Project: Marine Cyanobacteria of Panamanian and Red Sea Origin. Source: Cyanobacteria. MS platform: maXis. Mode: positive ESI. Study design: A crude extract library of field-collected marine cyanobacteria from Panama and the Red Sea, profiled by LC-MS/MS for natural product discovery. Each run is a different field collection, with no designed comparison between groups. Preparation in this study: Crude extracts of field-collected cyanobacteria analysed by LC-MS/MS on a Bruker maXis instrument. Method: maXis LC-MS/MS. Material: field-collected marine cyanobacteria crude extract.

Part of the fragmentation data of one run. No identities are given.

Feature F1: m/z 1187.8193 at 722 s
{225.0778/3, 545.3805/3, 602.4391/4, 605.4030/100, 606.4057/36, 607.4105/11, 608.4178/3}

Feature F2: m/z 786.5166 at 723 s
{236.1456/8, 252.1462/10, 272.1637/8, 300.1627/10, 318.1710/15, 328.1492/9, 346.1665/23, 364.1755/10, 517.3943/8, 519.4108/9, 666.4565/10, 674.3815/7, 726.4926/18, 727.5178/15, 728.5228/11, 782.6506/16, 783.6550/16, 786.5145/100}

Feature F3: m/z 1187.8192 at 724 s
{225.0785/2, 602.4391/5, 603.4382/4, 605.4025/100, 606.4045/31, 607.4110/12, 608.4182/3}

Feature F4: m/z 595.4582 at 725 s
{161.0625/11, 190.1213/16, 193.1431/11, 218.1145/20, 219.1247/9, 236.1297/20, 263.1103/12, 264.1216/33, 280.1180/15, 282.1385/17, 313.1985/13, 376.1888/13, 394.2678/9, 411.2773/15, 488.3007/20, 593.2866/11, 593.5065/9, 595.4550/100}

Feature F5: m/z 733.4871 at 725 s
{146.1184/10, 236.1486/43, 253.0714/12, 380.3189/24, 449.2148/19, 472.3575/29, 474.3744/12, 500.3952/19, 561.3389/33, 562.3510/12, 604.4474/12, 674.4585/10, 729.6003/12, 730.5248/22, 731.4772/13, 731.5432/13, 731.6047/10, 733.4846/100}

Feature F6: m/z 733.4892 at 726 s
{144.1000/11, 236.1493/14, 279.0883/14, 380.3166/20, 449.2166/11, 472.3668/17, 473.3671/10, 474.3824/13, 500.3928/18, 502.4123/11, 561.3398/34, 562.3392/12, 621.3657/12, 673.4667/19, 674.4667/11, 730.5253/26, 731.5300/21, 733.4909/100}

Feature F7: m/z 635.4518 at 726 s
{267.0817/10, 293.1950/7, 297.0713/5, 313.2753/4, 353.3110/5, 409.1872/8, 505.3236/5, 506.3194/7, 521.3133/14, 523.3239/11, 524.3097/7, 617.5255/7, 619.5759/8, 632.4598/6, 633.1491/8, 633.4356/63, 633.5496/13, 635.4484/100}

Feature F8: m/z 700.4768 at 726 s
{118.1223/11, 122.0970/14, 236.1512/26, 265.1027/10, 320.1510/16, 346.1625/9, 416.1974/8, 460.3633/14, 474.3769/13, 475.3856/13, 526.5209/10, 528.3442/13, 529.3310/12, 584.3861/8, 588.3502/11, 640.4503/20, 698.5932/51, 700.4768/100}

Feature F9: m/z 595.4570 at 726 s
{163.1124/11, 190.1250/11, 220.0995/16, 234.1129/10, 262.1051/14, 264.1237/19, 281.1421/14, 282.1346/15, 305.1795/11, 338.1980/19, 339.2059/10, 360.1802/12, 448.3014/14, 523.3945/12, 592.3807/12, 592.5129/11, 593.5074/14, 595.4561/100}

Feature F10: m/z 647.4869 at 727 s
{116.9891/9, 169.0558/8, 171.1142/10, 172.0765/10, 264.2608/12, 265.2739/12, 289.2750/9, 373.2363/14, 390.2463/46, 391.2505/20, 392.2443/12, 630.6144/10, 632.6234/13, 644.4854/10, 644.5448/19, 645.4846/27, 645.5407/12, 647.4837/100}

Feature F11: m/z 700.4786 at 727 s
{228.1387/6, 236.1505/11, 246.1492/6, 256.1328/9, 274.1432/11, 292.1551/6, 302.1420/9, 320.1516/39, 416.2024/6, 460.3628/13, 474.3770/15, 528.3308/21, 529.3347/6, 588.3477/10, 640.4550/17, 641.4611/7, 698.5946/23, 700.4767/100}

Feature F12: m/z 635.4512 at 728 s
{310.1692/4, 360.1941/7, 391.1667/10, 409.1886/10, 410.1938/10, 411.2020/7, 412.1947/5, 502.3273/5, 521.3174/14, 523.3285/12, 524.3255/6, 525.3452/6, 632.4467/12, 633.3516/7, 633.4291/50, 633.5598/16, 635.4474/100}

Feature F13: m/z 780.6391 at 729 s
{252.1441/41, 272.1599/18, 300.1597/38, 318.1694/29, 328.1557/22, 346.1655/67, 364.1752/15, 420.2370/18, 498.3835/26, 514.4195/17, 516.3901/47, 517.3979/20, 518.4053/23, 614.3660/18, 666.4689/18, 726.4874/23, 778.6516/15, 780.6414/100}

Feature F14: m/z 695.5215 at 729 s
{228.1376/28, 236.1483/26, 246.1472/25, 256.1329/33, 274.1422/70, 302.1398/71, 320.1475/100, 376.2095/27, 394.2221/20, 416.2023/20, 474.3791/29, 506.3472/40, 528.3292/62, 618.4664/21, 640.4562/52, 692.5222/23, 693.4912/21, 693.6166/32}

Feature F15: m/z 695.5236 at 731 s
{228.1387/27, 256.1351/39, 274.1425/35, 292.1571/19, 302.1365/21, 320.1483/100, 321.1543/18, 376.2100/27, 416.2024/26, 474.3815/18, 506.3492/34, 507.3495/24, 528.3290/59, 588.3508/18, 640.4560/78, 692.4796/22, 692.5192/19, 693.6199/15}

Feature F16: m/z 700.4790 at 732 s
{246.1498/4, 256.1335/9, 274.1450/7, 292.1553/5, 302.1392/8, 317.1738/3, 320.1505/23, 321.1532/5, 416.2055/4, 474.3789/4, 528.3304/17, 529.3315/6, 588.3496/7, 589.3561/4, 640.4555/17, 641.4576/5, 698.5937/5, 700.4768/100}

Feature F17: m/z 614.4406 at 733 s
{118.1203/4, 123.0927/4, 175.1130/6, 193.0547/4, 221.0441/5, 257.0569/4, 335.1441/6, 390.1869/10, 394.2195/4, 502.3091/25, 503.3155/5, 539.4183/4, 611.3768/5, 611.4716/6, 612.4485/4, 612.5524/4, 612.9092/6, 614.4383/100}

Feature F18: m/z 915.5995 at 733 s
{215.1019/17, 309.2756/16, 333.0996/20, 351.1102/18, 575.2714/50, 576.2734/22, 577.2813/27, 591.2557/39, 607.3015/15, 634.2768/31, 635.2856/47, 636.2824/30, 637.3037/32, 638.3032/15, 854.5728/12, 857.6173/33, 913.5836/81, 915.5999/100}

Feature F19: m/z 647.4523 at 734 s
{248.1708/2, 264.2735/5, 279.0844/2, 293.0657/3, 311.0771/4, 358.2286/2, 388.2287/3, 390.2467/3, 405.1848/2, 406.1937/3, 423.1981/7, 424.2004/5, 517.3165/2, 535.3238/21, 536.3284/6, 644.5318/5, 645.5378/3, 647.4518/100}

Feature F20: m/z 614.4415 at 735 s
{97.0122/2, 121.0701/2, 145.1209/2, 239.0927/3, 274.1411/2, 316.1185/3, 334.1280/4, 372.1761/4, 390.1911/9, 391.1986/2, 391.2937/3, 502.3135/18, 503.3162/15, 504.3104/2, 522.4160/2, 611.4700/3, 612.5837/4, 614.4393/100}

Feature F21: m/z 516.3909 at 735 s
{109.0664/15, 134.0927/18, 135.0270/27, 149.0378/15, 153.0634/17, 181.0524/31, 199.0608/18, 200.0625/14, 255.1235/26, 256.1288/17, 265.1702/25, 272.1712/13, 311.1824/20, 407.2359/38, 498.3731/12, 513.3870/17, 514.4086/23, 516.3856/100}

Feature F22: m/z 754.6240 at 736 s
{236.1476/26, 252.1444/26, 253.1451/17, 470.3799/9, 471.3858/9, 474.3874/9, 488.3992/26, 490.3734/23, 498.3777/12, 502.4115/11, 516.3900/50, 516.4277/15, 517.3953/24, 630.4394/8, 751.6601/15, 752.5216/11, 752.6400/40, 754.6263/100}

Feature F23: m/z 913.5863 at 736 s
{146.1204/21, 407.1688/11, 575.2670/41, 576.2667/11, 577.2779/15, 591.2590/33, 634.2719/27, 635.2861/46, 636.2871/28, 637.2991/13, 638.3214/20, 641.2907/15, 745.4885/11, 854.5696/13, 858.6168/11, 911.6536/13, 911.7391/13, 913.5881/100}

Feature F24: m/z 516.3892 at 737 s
{144.0831/20, 147.0446/14, 217.7503/20, 248.1129/15, 407.2312/17, 513.3870/15, 514.5391/15, 516.3887/100}

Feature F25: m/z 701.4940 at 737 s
{144.1049/14, 236.1505/23, 246.1468/12, 302.1361/11, 375.1818/14, 459.3205/13, 460.3629/22, 461.3686/17, 474.3771/37, 475.3822/12, 528.3298/16, 588.3499/21, 589.3747/23, 640.4567/28, 641.4504/13, 698.5905/55, 699.5988/32, 701.5031/100}

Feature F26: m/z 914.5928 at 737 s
{351.1073/25, 559.2112/12, 575.2684/34, 576.2715/13, 577.2800/19, 591.2566/33, 592.2617/19, 634.2881/12, 635.2876/72, 636.2914/23, 637.2891/18, 640.3187/12, 641.3018/13, 742.4473/15, 854.5770/21, 855.5804/13, 912.6794/12, 914.5895/100}

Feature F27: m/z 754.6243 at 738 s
{236.1492/11, 252.1449/27, 291.2363/9, 456.3850/9, 471.3857/8, 472.3640/18, 474.3722/9, 475.3863/8, 488.3958/18, 490.3741/26, 498.3731/11, 516.3893/36, 517.3986/16, 589.4752/15, 750.6264/8, 751.6547/10, 752.6379/40, 754.6226/100}

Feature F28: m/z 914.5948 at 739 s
{351.1096/13, 575.2668/22, 576.2712/15, 577.2831/12, 591.2595/22, 592.2621/17, 605.2531/12, 614.4457/9, 615.4711/10, 634.2731/18, 635.2823/45, 636.2906/31, 637.2957/23, 638.2971/14, 639.3026/8, 857.6085/9, 911.6470/8, 914.5908/100}

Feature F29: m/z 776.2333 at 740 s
{223.0604/38, 225.0446/40, 252.1464/48, 267.0002/59, 285.0059/83, 297.0841/70, 299.0648/64, 300.0645/40, 301.0605/35, 341.0167/36, 355.0703/99, 359.0279/73, 371.1022/95, 372.0992/44, 445.1185/100, 503.1107/75, 516.3892/75, 774.6283/51}

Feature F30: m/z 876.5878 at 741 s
{533.2560/7, 534.2583/10, 535.2612/3, 592.2683/5, 593.2739/20, 594.2787/26, 595.2812/9, 871.5728/4, 872.5786/100, 873.5818/85, 874.5833/21}

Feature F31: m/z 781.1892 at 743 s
{236.1485/12, 252.1443/43, 301.0545/11, 355.0726/11, 356.0698/12, 357.0717/11, 371.1066/15, 372.1013/12, 373.1027/12, 498.3793/11, 500.3901/11, 502.4110/15, 514.4066/15, 515.4071/12, 516.3914/80, 517.3916/35, 518.4003/15, 781.1887/100}

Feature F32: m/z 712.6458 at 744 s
{144.1011/14, 162.1133/5, 236.1491/36, 454.3517/11, 456.3694/8, 460.3976/9, 472.3639/27, 473.3708/10, 474.3773/43, 474.4145/59, 475.4146/23, 488.4296/18, 489.4327/6, 502.4472/20, 503.4487/6, 709.6385/6, 710.5948/59, 712.6451/100}

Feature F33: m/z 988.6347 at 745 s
{122.0931/6, 139.1275/8, 236.1820/10, 329.1328/7, 359.2040/6, 395.1696/6, 432.2029/23, 609.2575/7, 623.2568/8, 868.6028/8, 872.5493/6, 926.6158/8, 927.6010/8, 928.6111/13, 985.6308/17, 986.6254/19, 986.7858/8, 988.6404/100}

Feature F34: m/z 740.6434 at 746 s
{149.0455/21, 221.0838/26, 225.0444/18, 236.1518/36, 239.0974/21, 281.0513/29, 299.0632/41, 300.0644/28, 355.0690/27, 429.0891/42, 430.0911/19, 474.3831/32, 502.4109/39, 503.1084/40, 504.1055/26, 737.6163/18, 738.6261/38, 740.6395/100}

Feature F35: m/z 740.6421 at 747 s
{149.0446/19, 236.1492/33, 239.0967/22, 281.0501/22, 282.0518/18, 299.0618/74, 301.0592/20, 359.0265/19, 380.3190/18, 429.0870/41, 430.0959/20, 474.3777/35, 475.3864/25, 502.4160/37, 503.1071/38, 504.1079/21, 738.6292/36, 740.6414/100}

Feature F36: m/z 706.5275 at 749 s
{144.1003/27, 155.1096/18, 236.1474/100, 439.2830/20, 454.3505/25, 456.3676/23, 457.3648/26, 458.3759/21, 459.3805/19, 472.2204/21, 472.3611/72, 473.3606/19, 474.3778/94, 475.3828/23, 482.2916/17, 594.3923/21, 703.4894/38, 706.5225/86}

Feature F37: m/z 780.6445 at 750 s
{118.0857/11, 236.1499/14, 252.1442/38, 253.1415/9, 498.3753/20, 499.3857/13, 500.3927/9, 502.4036/8, 503.4101/10, 514.4097/23, 515.4135/9, 516.3886/100, 517.3951/26, 518.4020/26, 777.5608/11, 778.5939/14, 778.6400/12, 780.6358/85}

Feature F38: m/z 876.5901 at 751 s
{533.2546/6, 534.2576/11, 535.2599/4, 592.2673/5, 593.2740/23, 594.2789/29, 595.2806/10, 871.5710/4, 872.5779/100, 873.5807/90, 874.5807/21}

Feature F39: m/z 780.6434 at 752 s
{216.1278/11, 236.1468/13, 252.1434/27, 484.3993/10, 498.3744/30, 500.3964/17, 502.4062/18, 514.4048/28, 515.4057/18, 516.3884/87, 517.3919/32, 519.4079/12, 705.5515/9, 777.5256/9, 777.6794/13, 778.5588/10, 778.6569/17, 780.6403/100}

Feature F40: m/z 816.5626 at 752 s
{259.0927/55, 261.1100/19, 277.1051/21, 305.0995/41, 323.1090/40, 324.1134/30, 361.1704/22, 445.2561/28, 538.2600/19, 539.2631/34, 563.4660/24, 644.4108/22, 647.3752/34, 759.5012/40, 760.4931/27, 813.5588/56, 814.5556/55, 816.5627/100}

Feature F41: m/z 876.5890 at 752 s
{533.2547/6, 534.2587/11, 535.2599/3, 592.2675/6, 593.2753/20, 594.2798/30, 595.2819/10, 871.5738/4, 872.5796/100, 873.5818/92, 874.5831/23}

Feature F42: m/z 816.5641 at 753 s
{259.0965/26, 265.1083/29, 281.0991/22, 283.1136/20, 287.0990/27, 305.1036/69, 323.1152/62, 324.1189/23, 379.1755/21, 538.2623/20, 539.2625/34, 705.4380/23, 756.5409/46, 759.5023/42, 760.5079/36, 813.5640/57, 814.5527/59, 816.5540/100}

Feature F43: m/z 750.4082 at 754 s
{236.1517/6, 252.1442/10, 468.3700/6, 472.3723/6, 474.3798/9, 488.3920/14, 489.4073/7, 490.3717/12, 500.3959/9, 516.3881/12, 517.3882/6, 709.3768/100, 710.3828/40, 711.3774/47, 712.3814/30, 747.5248/7, 748.5201/7, 748.5770/8}

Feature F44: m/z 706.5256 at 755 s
{236.1498/26, 260.1270/29, 306.1373/31, 324.1458/13, 334.1319/15, 419.2611/16, 436.2731/16, 456.3652/16, 472.3637/40, 474.3770/57, 482.2793/61, 594.3944/27, 595.3941/31, 703.4932/20, 703.5422/15, 704.5062/32, 704.5688/13, 706.5225/100}

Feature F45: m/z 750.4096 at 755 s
{236.1499/7, 252.1487/22, 470.3836/8, 486.3742/8, 488.3962/16, 489.3973/8, 490.3713/8, 501.4046/6, 514.4171/7, 516.3853/17, 653.3210/7, 693.3525/7, 709.3825/100, 710.3845/56, 711.3824/70, 712.3899/25, 713.3832/12, 747.6653/7}

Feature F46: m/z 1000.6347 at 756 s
{122.0922/12, 341.0136/10, 355.0666/11, 362.1935/10, 398.1967/10, 404.2058/15, 405.2177/10, 426.1911/9, 444.2049/16, 445.2009/11, 622.2963/9, 880.5818/12, 940.6025/12, 941.6177/15, 942.6189/17, 997.6788/13, 998.7013/13, 1000.6319/100}

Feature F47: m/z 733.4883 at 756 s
{115.1143/9, 121.0965/8, 233.0848/8, 235.0950/20, 236.1502/24, 279.0891/15, 308.8173/9, 376.2422/9, 380.3157/25, 439.3882/12, 472.3583/11, 474.3832/11, 500.3955/17, 502.4502/10, 561.3446/17, 621.3579/10, 730.5281/15, 733.4862/100}

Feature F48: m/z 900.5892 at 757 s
{300.1624/31, 406.1837/49, 503.2391/38, 519.2247/29, 521.2587/31, 537.2476/46, 538.2557/100, 539.2633/34, 565.2502/61, 566.2457/52, 582.2780/29, 606.2831/40, 607.2526/42, 623.2866/35, 625.2709/91, 885.5565/27, 886.5769/30, 897.6129/32}

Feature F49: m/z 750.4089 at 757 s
{236.1479/5, 252.1375/3, 470.3849/3, 472.3613/3, 486.3815/4, 488.3940/4, 489.4013/3, 490.3695/4, 500.3913/6, 516.3864/5, 653.3215/3, 693.3494/4, 695.3525/2, 709.3792/100, 710.3812/56, 711.3783/62, 712.3817/20, 748.5309/4}

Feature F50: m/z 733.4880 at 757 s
{251.0897/7, 261.0767/8, 279.0848/16, 280.0869/8, 353.1533/7, 380.3150/21, 381.3132/10, 472.3585/9, 474.4057/9, 561.3401/7, 618.4093/10, 621.3571/10, 647.5462/7, 673.4600/8, 674.4650/8, 731.5963/8, 731.6577/7, 733.4861/100}

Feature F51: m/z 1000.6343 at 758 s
{145.0729/8, 153.1569/8, 352.1948/13, 380.1911/11, 382.2002/13, 396.1711/8, 416.1984/9, 426.1859/10, 444.1966/14, 477.3348/9, 501.2916/15, 919.6649/7, 940.6072/21, 941.6205/19, 997.6507/8, 998.6660/17, 998.7275/8, 1000.6329/100}

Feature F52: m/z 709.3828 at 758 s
{162.1120/20, 236.1478/55, 353.1541/20, 438.2858/15, 454.3546/23, 456.3708/21, 458.3844/17, 460.3921/31, 472.3673/26, 474.3827/70, 474.4142/100, 475.3806/27, 475.4166/38, 488.4302/33, 502.4452/34, 503.4507/16, 706.5271/15, 707.5137/24}

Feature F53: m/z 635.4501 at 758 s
{209.1295/8, 353.2298/20, 409.1807/11, 449.2346/7, 465.2410/9, 521.3043/13, 523.3155/20, 524.3267/6, 590.4020/8, 633.4619/72, 635.4470/100}

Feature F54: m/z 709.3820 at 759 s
{144.1028/17, 162.1122/12, 207.0968/12, 236.1502/48, 261.0771/11, 353.1606/15, 409.2240/18, 429.2745/11, 455.3639/12, 460.4005/23, 472.3618/21, 474.4125/100, 475.4134/26, 488.4304/46, 502.4476/38, 540.3582/13, 706.5270/32, 707.5304/11}

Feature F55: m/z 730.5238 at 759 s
{207.1000/29, 235.0981/25, 261.0771/13, 269.0978/12, 279.0867/100, 297.0978/24, 353.1635/14, 561.3439/30, 562.3453/19, 618.4041/17, 621.3636/19, 673.4611/29, 674.4788/14, 726.6295/18, 727.6351/12, 728.5178/12, 728.6504/14, 730.5233/33}

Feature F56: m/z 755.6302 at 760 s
{118.0867/5, 488.3973/8, 489.3922/6, 490.3716/7, 498.3708/6, 516.3857/10, 517.3942/6, 695.3365/8, 710.3826/41, 711.3782/100, 712.3815/66, 713.3889/23, 714.3948/5, 752.4139/7, 752.6413/21, 752.7018/9, 753.6422/14, 755.6229/21}

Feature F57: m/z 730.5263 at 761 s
{207.0976/23, 215.0679/27, 217.0861/24, 233.0840/27, 235.0945/27, 279.0870/100, 297.0982/43, 353.1560/28, 505.2763/27, 561.3440/32, 618.3955/29, 621.3650/30, 673.4623/68, 674.4641/28, 726.6320/30, 728.6068/29, 728.6599/23, 730.5226/82}

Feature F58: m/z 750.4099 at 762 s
{236.1480/2, 693.3441/4, 694.3505/3, 695.3515/2, 709.3808/100, 710.3842/42, 711.3825/56, 712.3843/22, 713.3850/5, 748.5316/7}

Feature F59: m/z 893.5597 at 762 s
{282.1780/5, 372.2429/4, 419.1907/5, 438.2389/4, 516.3299/5, 538.2303/4, 539.2421/100, 540.2459/37, 541.2538/8, 543.2343/5, 550.2521/4, 570.2645/5, 610.2639/7, 615.2549/11, 616.2656/5, 889.5643/9, 890.5775/7, 893.5532/62}

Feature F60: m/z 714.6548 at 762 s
{144.1029/8, 207.1025/5, 236.1483/15, 261.0744/5, 460.3900/7, 474.4171/41, 475.4172/23, 476.4245/5, 488.4333/12, 489.4285/8, 502.4468/23, 503.4462/7, 710.6008/7, 711.3829/5, 711.5955/17, 712.6459/100, 712.7960/6, 714.6487/18}

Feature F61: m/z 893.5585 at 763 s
{303.1636/5, 388.2390/4, 397.2171/4, 443.2165/4, 538.2359/6, 539.2419/100, 540.2463/41, 541.2360/5, 570.2644/4, 611.2704/8, 615.2597/12, 617.5022/4, 666.6393/5, 889.5716/8, 889.6701/4, 890.5869/10, 890.6865/5, 893.5568/45}

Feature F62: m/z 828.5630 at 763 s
{118.1225/8, 146.1177/6, 260.1606/6, 279.0845/7, 300.1541/7, 306.1706/8, 316.1500/7, 332.1499/9, 334.1655/13, 335.1723/8, 374.1585/10, 463.3034/8, 550.2671/7, 551.2714/9, 768.5390/18, 770.5512/14, 825.6098/6, 828.5571/100}

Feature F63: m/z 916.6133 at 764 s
{268.1691/7, 275.1233/6, 314.1780/8, 315.1782/6, 321.1369/7, 332.1834/9, 360.1808/8, 378.1883/8, 401.1758/6, 591.2552/13, 592.2629/9, 854.5727/9, 856.5922/11, 870.5504/6, 913.6266/10, 914.5982/50, 914.7082/9, 916.6108/100}

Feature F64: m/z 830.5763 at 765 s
{122.0963/9, 259.0944/7, 272.1680/5, 277.1030/5, 288.1591/5, 295.1163/10, 334.1663/16, 374.1587/15, 375.1615/10, 656.4158/10, 658.4262/9, 768.5396/10, 769.5453/8, 770.5599/8, 771.5532/6, 827.5451/5, 828.5579/75, 830.5731/100}

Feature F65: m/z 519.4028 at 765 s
{122.1031/9, 237.1463/7, 238.1508/5, 516.3604/11, 517.3707/12, 517.4431/9, 517.5428/7, 519.4019/100}

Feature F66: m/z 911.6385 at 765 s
{146.1145/23, 314.1750/30, 360.1844/26, 372.1793/17, 376.1801/17, 378.1886/34, 379.1982/22, 382.1653/18, 400.1756/23, 415.2285/18, 418.1854/17, 591.2562/54, 635.3195/18, 750.5004/17, 854.5660/29, 856.5901/44, 909.6066/20, 911.6319/100}

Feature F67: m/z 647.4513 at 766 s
{149.0573/4, 190.1245/4, 193.0525/7, 211.0608/7, 227.1076/4, 229.0697/8, 245.1146/3, 262.2497/4, 263.1286/4, 286.1438/11, 294.1322/3, 304.1584/4, 423.2020/5, 475.2972/4, 535.3206/17, 536.3351/6, 645.4795/5, 647.4482/100}

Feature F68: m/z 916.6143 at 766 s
{314.1760/16, 316.1803/8, 321.1305/9, 342.1661/7, 360.1804/8, 374.2002/6, 378.1959/13, 486.2871/6, 577.2756/8, 591.2560/18, 592.2539/6, 636.3231/6, 796.5623/7, 856.5899/14, 857.5901/10, 913.6160/15, 914.5955/51, 916.6063/100}

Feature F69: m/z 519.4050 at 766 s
{237.1440/17, 499.4929/9, 516.3436/6, 517.3012/9, 517.3635/23, 517.4100/5, 517.4680/6, 519.4017/100}

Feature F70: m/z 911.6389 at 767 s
{354.1697/29, 360.1772/48, 376.1713/33, 400.1717/36, 415.2152/35, 531.2303/33, 575.2925/31, 577.2921/38, 591.2557/59, 592.2563/46, 636.2867/29, 796.5657/39, 854.5648/36, 855.5706/31, 856.5928/36, 857.5965/29, 907.6540/27, 911.6335/100}

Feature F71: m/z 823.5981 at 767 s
{265.1079/36, 272.1713/43, 283.1154/36, 284.1663/33, 300.1534/38, 302.1841/39, 318.1768/36, 324.7826/32, 334.1698/57, 374.1658/100, 477.3196/36, 478.3148/31, 656.4161/73, 716.4386/35, 768.5333/89, 769.5411/49, 820.5262/59, 821.5421/74}

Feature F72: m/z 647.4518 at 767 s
{137.0619/2, 190.1202/2, 193.0495/2, 211.0584/3, 245.1152/2, 286.1422/2, 304.1572/2, 322.1638/2, 388.2250/2, 423.1977/7, 424.2024/2, 461.2501/4, 475.2949/2, 479.2595/3, 535.3234/24, 536.3270/8, 591.3819/3, 647.4500/100}

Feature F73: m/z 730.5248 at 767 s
{209.0833/15, 233.0789/23, 248.1285/17, 279.0857/39, 294.1355/28, 297.0950/20, 391.2803/27, 474.4193/21, 477.3179/37, 563.3414/15, 673.4578/20, 726.6404/17, 727.6149/26, 728.0003/15, 728.5165/27, 728.6077/22, 728.6576/25, 730.5195/100}

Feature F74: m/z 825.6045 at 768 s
{260.1604/27, 270.1500/28, 288.1602/43, 302.1704/42, 328.1536/29, 332.1512/30, 334.1635/100, 352.1747/33, 374.1594/70, 477.3197/29, 486.3585/41, 535.2682/27, 716.4312/41, 768.5411/73, 770.5480/70, 771.5384/26, 823.5890/28, 825.5924/67}
